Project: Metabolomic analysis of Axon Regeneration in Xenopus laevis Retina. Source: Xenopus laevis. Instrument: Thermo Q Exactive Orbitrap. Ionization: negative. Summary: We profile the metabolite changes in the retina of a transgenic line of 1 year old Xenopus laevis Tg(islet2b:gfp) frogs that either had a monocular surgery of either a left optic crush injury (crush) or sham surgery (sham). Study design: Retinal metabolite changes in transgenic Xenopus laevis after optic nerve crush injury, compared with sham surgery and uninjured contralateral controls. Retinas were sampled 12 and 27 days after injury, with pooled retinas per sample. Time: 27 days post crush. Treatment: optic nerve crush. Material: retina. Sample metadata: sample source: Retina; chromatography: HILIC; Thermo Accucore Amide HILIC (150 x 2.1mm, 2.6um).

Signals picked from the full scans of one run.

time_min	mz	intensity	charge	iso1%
3.57	146.9650	3.9e3	-	-
3.57	230.7661	3.8e3	-	-
3.57	116.9274	3.8e3	-	-
3.57	225.8970	3.7e3	-	-
3.57	245.7523	3.7e3	-	-
3.57	454.6767	3.6e3	-	-
3.57	94.9238	3.6e3	-	-
3.57	326.8301	3.6e3	-	-
3.57	411.6530	3.5e3	-	-
3.57	131.0353	3.2e3	-	-
3.57	125.8718	3.2e3	-	-
3.57	275.8242	3.2e3	-	-
3.57	194.9147	3.0e3	-	-
3.57	508.7047	3.0e3	-	-
3.57	789.3850	3.0e3	-	-
3.57	252.0142	2.9e3	-	-
3.57	124.9539	2.9e3	-	-
3.57	135.0748	2.8e3	-	-
3.57	168.8748	2.8e3	-	-
3.57	250.8841	2.8e3	-	-
3.57	409.1916	2.6e3	-	-
3.57	141.8930	2.6e3	-	-
3.57	125.8830	2.6e3	-	-
3.57	395.1758	2.6e3	-	-
3.57	232.7636	2.5e3	-	-
3.57	267.9530	2.4e3	-	-
3.57	208.7861	2.4e3	-	-
3.60	132.8639	5.8e3	-	-
3.64	159.8686	2.2e4	-	-
3.64	241.7578	1.3e4	-	-
3.64	105.9592	1.3e4	-	-
3.64	224.8032	9.3e3	-	-
3.64	127.8962	6.2e3	-	-
3.64	180.8779	5.6e3	-	-
3.64	172.0819	4.2e3	-	-
3.66	190.9279	4.2e4	-	-
3.66	196.8108	3.9e4	-	-
3.66	128.9585	2.7e4	-	-
3.66	259.8163	1.7e4	-	-
3.66	135.9700	1.6e4	-	-
